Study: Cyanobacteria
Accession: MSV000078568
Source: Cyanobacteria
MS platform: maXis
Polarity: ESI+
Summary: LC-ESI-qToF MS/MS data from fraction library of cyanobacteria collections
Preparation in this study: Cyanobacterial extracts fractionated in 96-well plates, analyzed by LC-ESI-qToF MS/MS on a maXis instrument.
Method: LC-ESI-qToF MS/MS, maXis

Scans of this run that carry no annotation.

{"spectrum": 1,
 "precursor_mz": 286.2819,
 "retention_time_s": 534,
 "mass": [284.2947, 242.2438, 224.2332, 176.9677, 207.1330, 122.1029, 225.2145, 176.1085, 268.3012],
 "I": [1000, 137, 129, 121, 121, 118, 107, 101, 88]}

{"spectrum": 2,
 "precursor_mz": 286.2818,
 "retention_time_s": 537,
 "mass": [284.2941, 220.9356, 215.1121, 157.1281, 246.0118, 213.1526, 217.1012, 268.2990, 50.9490, 269.3087, 158.8914, 245.8807, 59.0445, 60.8935, 270.8586],
 "I": [1000, 275, 170, 149, 149, 143, 135, 135, 123, 114, 111, 111, 105, 105, 102]}

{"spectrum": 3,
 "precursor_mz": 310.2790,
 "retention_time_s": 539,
 "mass": [293.2826, 275.2733, 198.1841, 294.2847, 149.1325, 163.1466, 252.2711, 100.0767, 237.2222, 135.1169, 276.3087, 213.1962, 248.1417, 167.1783, 222.2295, 153.1603, 142.1192, 139.1109],
 "I": [1000, 485, 381, 366, 322, 292, 292, 272, 272, 267, 267, 262, 262, 257, 243, 238, 228, 223]}

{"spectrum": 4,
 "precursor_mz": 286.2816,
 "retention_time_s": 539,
 "mass": [284.2931, 176.9704, 137.1363, 147.9964, 243.9874, 83.9174, 156.1096, 207.1788, 284.2500, 211.9748, 220.9352, 268.9659, 210.9711],
 "I": [1000, 215, 211, 211, 207, 200, 196, 185, 177, 174, 155, 155, 151]}

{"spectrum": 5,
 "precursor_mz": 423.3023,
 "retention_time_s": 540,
 "mass": [385.1836, 288.9182, 216.9169, 421.2213, 321.1540, 327.2264, 423.2973, 397.3449, 220.9347, 362.4159, 199.0325, 355.7648, 419.1901, 421.3152, 389.2085, 421.3765, 408.4317, 245.1858],
 "I": [1000, 702, 628, 587, 471, 421, 413, 405, 372, 372, 364, 364, 339, 339, 331, 314, 306, 298]}

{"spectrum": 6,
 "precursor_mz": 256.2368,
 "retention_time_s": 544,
 "mass": [238.2512, 224.1414, 97.1030, 197.9086, 125.1384, 240.1646, 214.0750, 143.1046, 160.9096, 235.2562, 247.2185, 155.1270, 128.9171, 254.0730, 95.9340, 101.1161, 157.0013, 212.1346],
 "I": [1000, 851, 784, 771, 662, 662, 622, 608, 608, 595, 581, 568, 554, 554, 541, 541, 541, 541]}

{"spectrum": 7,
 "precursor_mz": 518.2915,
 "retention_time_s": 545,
 "mass": [515.3563, 243.9382, 277.1964, 276.0818, 482.3065, 226.9443, 374.1885, 343.2186, 500.3292, 180.0626, 236.1054, 296.0756, 373.1769, 168.1061, 479.3008, 481.0012, 279.0481, 119.0900],
 "I": [1000, 889, 857, 793, 778, 698, 683, 666, 651, 635, 635, 635, 635, 619, 619, 619, 603, 587]}

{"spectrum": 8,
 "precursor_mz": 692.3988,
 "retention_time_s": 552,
 "mass": [385.2278, 624.8977, 518.2924, 530.6503, 343.1298, 226.9514, 313.0897, 613.2438, 657.9225, 391.7050, 494.3141, 494.5619, 690.8141, 385.2609, 424.8881, 647.4255, 343.9743, 609.4113],
 "I": [1000, 983, 947, 947, 930, 860, 860, 825, 807, 789, 789, 789, 789, 772, 772, 772, 755, 755]}

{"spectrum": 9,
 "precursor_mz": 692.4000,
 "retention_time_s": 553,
 "mass": [385.2316, 226.9519, 593.4119, 372.2856, 492.9011, 362.9390, 158.9628, 381.3002, 137.0524, 424.8923, 689.4322, 200.1626, 363.7810, 288.9186, 197.1535, 305.1763, 331.2667, 407.2505],
 "I": [1000, 769, 587, 545, 537, 521, 463, 463, 455, 455, 446, 430, 430, 421, 413, 397, 397, 397]}

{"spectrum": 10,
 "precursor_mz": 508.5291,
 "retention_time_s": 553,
 "mass": [476.7948, 306.8950, 297.1619, 327.2050, 263.1279, 302.8553, 284.9790, 288.9124, 447.3334, 178.9961, 365.2094, 467.3746, 227.0072, 506.5193, 208.0307, 459.3353, 462.1541, 503.7869],
 "I": [1000, 983, 797, 780, 763, 763, 729, 729, 729, 678, 661, 661, 644, 644, 627, 627, 627, 627]}

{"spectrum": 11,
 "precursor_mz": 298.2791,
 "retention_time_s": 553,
 "mass": [256.2635, 257.2679, 224.9881, 238.2541, 144.9840, 232.9819, 258.2882, 275.1991, 258.2672, 256.2279, 134.8717, 239.2373],
 "I": [1000, 208, 55, 54, 48, 45, 45, 45, 44, 43, 41, 40]}

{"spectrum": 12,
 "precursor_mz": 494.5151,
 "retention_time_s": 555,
 "mass": [356.9138, 492.5508, 226.9508, 184.8924, 220.9350, 270.3218, 288.9562, 310.8648, 325.1708, 490.5215, 383.9817, 425.2985, 177.0845, 305.3708, 336.7758, 341.2270, 492.8069, 242.2796],
 "I": [1000, 948, 800, 687, 626, 565, 443, 426, 391, 391, 383, 383, 365, 365, 365, 365, 365, 348]}

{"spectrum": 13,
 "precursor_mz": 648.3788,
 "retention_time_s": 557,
 "mass": [226.9485, 141.1617, 307.1112, 417.8507, 510.1887, 327.9430, 308.1133, 424.8966, 506.3756, 243.0407, 345.1452, 444.8704, 614.3481, 337.0387, 430.3689, 305.1344, 584.8439, 446.8913],
 "I": [1000, 794, 794, 750, 750, 691, 677, 677, 677, 662, 662, 662, 662, 632, 632, 618, 618, 603]}

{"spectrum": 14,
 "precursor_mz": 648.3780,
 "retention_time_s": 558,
 "mass": [158.9618, 138.0654, 183.1002, 613.3670, 626.1718, 262.9083, 403.1926, 361.1025, 532.6323, 645.0178, 449.2794, 572.5568, 328.9166, 450.2922, 439.1393, 475.3053, 249.1016, 299.1716],
 "I": [1000, 704, 667, 630, 630, 617, 617, 592, 580, 580, 568, 568, 556, 543, 531, 518, 506, 506]}

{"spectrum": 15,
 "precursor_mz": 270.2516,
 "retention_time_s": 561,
 "mass": [135.0542, 144.0916, 265.0872, 202.0446, 209.0103, 228.2679, 252.2049, 227.1779, 214.0951, 229.2429, 268.2652, 75.8965, 221.0570, 237.1550, 216.0472],
 "I": [1000, 869, 869, 787, 754, 738, 738, 722, 705, 705, 689, 656, 639, 639, 574]}

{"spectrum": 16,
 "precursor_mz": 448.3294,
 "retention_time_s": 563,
 "mass": [318.2408, 336.3166, 319.2364, 446.2838, 264.9378, 317.2335, 357.1051, 176.9121, 262.2050, 274.2090, 221.1125, 409.2596, 445.3104, 242.9267, 301.2885, 419.1933, 197.0972, 248.1980],
 "I": [1000, 288, 278, 181, 145, 145, 130, 128, 118, 116, 114, 111, 111, 109, 109, 109, 106, 106]}

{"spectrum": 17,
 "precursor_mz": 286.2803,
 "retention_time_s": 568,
 "mass": [284.2940, 238.8804, 126.0996, 116.9973, 242.0616, 126.1442, 268.3011, 192.8689, 204.8659, 220.9310, 284.6969, 282.7563, 218.9236],
 "I": [1000, 298, 282, 243, 227, 221, 221, 210, 210, 204, 204, 199, 193]}

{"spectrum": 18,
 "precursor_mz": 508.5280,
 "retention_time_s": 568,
 "mass": [485.3048, 336.6956, 464.4840, 506.2417, 506.5282, 293.2066, 254.2411, 250.1680, 226.9512, 236.0350, 331.2196, 439.3273, 247.1308, 441.8918, 460.1544, 505.3647, 506.3357, 439.1524],
 "I": [1000, 848, 797, 746, 746, 729, 712, 661, 627, 627, 627, 627, 593, 593, 593, 593, 593, 475]}

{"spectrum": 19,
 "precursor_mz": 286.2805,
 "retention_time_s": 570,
 "mass": [284.2965, 220.9359, 269.1756, 246.0250, 272.1709, 217.1077, 228.0249, 125.0962, 284.2575, 280.1629, 243.9974, 205.1624, 239.1483, 218.9410, 226.9549, 233.9029, 252.8757, 249.2564],
 "I": [1000, 655, 517, 483, 483, 474, 457, 431, 422, 414, 371, 362, 362, 345, 345, 345, 345, 336]}

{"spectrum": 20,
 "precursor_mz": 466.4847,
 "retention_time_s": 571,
 "mass": [464.3726, 270.2420, 242.2116, 441.0735, 101.0983, 339.7778, 366.2263, 243.2789, 274.0885, 298.2716, 372.1714, 298.1857, 281.0966, 65.9929, 243.2121, 245.1056, 95.0864, 401.2905],
 "I": [1000, 180, 166, 112, 108, 100, 100, 96, 96, 94, 94, 92, 90, 88, 88, 88, 86, 86]}

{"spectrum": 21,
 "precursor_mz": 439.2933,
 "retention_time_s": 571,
 "mass": [437.3598, 437.2295, 242.2127, 264.2660, 270.2438, 301.1894, 271.2498, 437.3983, 356.2464, 218.1442, 170.9667, 406.2443, 157.0814, 246.8031, 361.3269, 199.1631, 399.3199, 226.2111],
 "I": [1000, 864, 768, 477, 432, 374, 348, 342, 335, 290, 277, 271, 264, 264, 264, 258, 239, 232]}

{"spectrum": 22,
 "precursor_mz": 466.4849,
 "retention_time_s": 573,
 "mass": [464.3688, 242.2131, 243.2180, 270.2397, 262.9185, 298.2725, 271.2461, 214.2528, 263.9584, 390.3287, 335.2153, 242.2815, 301.2821, 299.2773, 463.7832, 270.3227, 308.2327, 214.1887],
 "I": [1000, 546, 364, 355, 341, 318, 273, 241, 236, 236, 209, 186, 186, 182, 177, 173, 173, 168]}

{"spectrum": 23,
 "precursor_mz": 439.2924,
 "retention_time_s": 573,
 "mass": [184.0280, 270.2278, 369.2095, 437.3190, 171.1538, 422.4165, 298.2746, 399.7766, 288.2502, 316.1817, 372.8506, 436.3550, 260.2249, 288.9229, 371.1927, 414.1867, 437.2457, 145.1016],
 "I": [1000, 979, 959, 939, 898, 857, 837, 837, 816, 816, 816, 795, 775, 775, 775, 775, 775, 755]}

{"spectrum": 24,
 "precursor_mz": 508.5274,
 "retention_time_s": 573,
 "mass": [226.9745, 372.1785, 440.1540, 506.5598, 226.9516, 466.1714, 256.2600, 306.8942, 505.3185, 474.8205, 265.1753, 371.1888, 462.2616, 232.9336, 389.1817, 441.3278, 371.1599, 439.1485],
 "I": [1000, 964, 946, 946, 893, 839, 803, 768, 750, 732, 714, 714, 660, 643, 625, 625, 607, 571]}

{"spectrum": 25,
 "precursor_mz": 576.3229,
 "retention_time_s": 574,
 "mass": [573.3903, 573.4438, 574.4428, 551.8987, 322.3287, 442.8633, 226.9536, 565.3912, 244.1175, 339.2090, 574.4004, 59.9210, 258.0341, 565.8870, 188.1046, 573.9033, 242.9202, 481.2374],
 "I": [1000, 682, 675, 481, 465, 465, 434, 434, 411, 403, 395, 388, 388, 380, 372, 365, 349, 349]}

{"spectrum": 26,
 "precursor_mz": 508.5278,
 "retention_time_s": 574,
 "mass": [371.1559, 223.1388, 268.2982, 288.9196, 293.1865, 201.0789, 281.0763, 270.3228, 469.3862, 492.6003, 111.0258, 506.5545, 238.1739, 155.1222, 240.2697, 262.8927, 342.1729, 280.2995],
 "I": [1000, 822, 767, 726, 671, 644, 630, 617, 617, 617, 603, 603, 589, 575, 562, 562, 562, 548]}

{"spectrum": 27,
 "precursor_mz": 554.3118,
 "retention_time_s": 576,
 "mass": [421.2308, 551.3635, 446.3083, 543.3682, 512.7239, 489.3956, 511.1977, 248.3090, 552.3912, 266.2817, 158.9661, 365.1989, 551.8714, 508.5423, 429.2483, 527.3754, 552.3707, 487.8688],
 "I": [1000, 949, 709, 684, 645, 633, 633, 620, 608, 595, 582, 570, 570, 557, 544, 544, 544, 532]}

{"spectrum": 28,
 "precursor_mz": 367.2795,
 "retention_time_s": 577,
 "mass": [346.2596, 147.1147, 163.0192, 364.8070, 227.1305, 365.2974, 365.2472, 242.1765, 121.0984, 243.0971, 298.2404, 151.1482, 341.2314, 297.8659, 267.8585, 362.0607, 327.2019, 184.8847],
 "I": [1000, 964, 927, 927, 873, 873, 836, 800, 782, 763, 763, 745, 727, 709, 691, 691, 672, 654]}

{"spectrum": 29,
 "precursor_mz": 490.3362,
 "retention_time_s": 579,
 "mass": [276.1927, 487.3802, 488.3632, 277.1989, 488.3295, 175.1174, 392.3199, 266.9600, 424.1381, 234.1739, 242.2836, 331.2775, 407.2785, 419.8055, 219.1734, 282.8165, 382.2721, 285.8529],
 "I": [1000, 594, 564, 489, 481, 436, 428, 398, 398, 391, 391, 391, 391, 368, 338, 331, 323, 316]}

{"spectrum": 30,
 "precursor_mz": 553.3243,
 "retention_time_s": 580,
 "mass": [550.6240, 551.3308, 310.1847, 197.2038, 135.1191, 169.0774, 550.9120, 272.2034, 489.0905, 282.3215, 484.9979, 390.8591, 495.1864, 518.3290, 551.4025, 522.4868, 524.1847, 549.4698],
 "I": [1000, 934, 648, 571, 538, 538, 527, 505, 505, 495, 495, 483, 483, 472, 472, 462, 462, 450]}
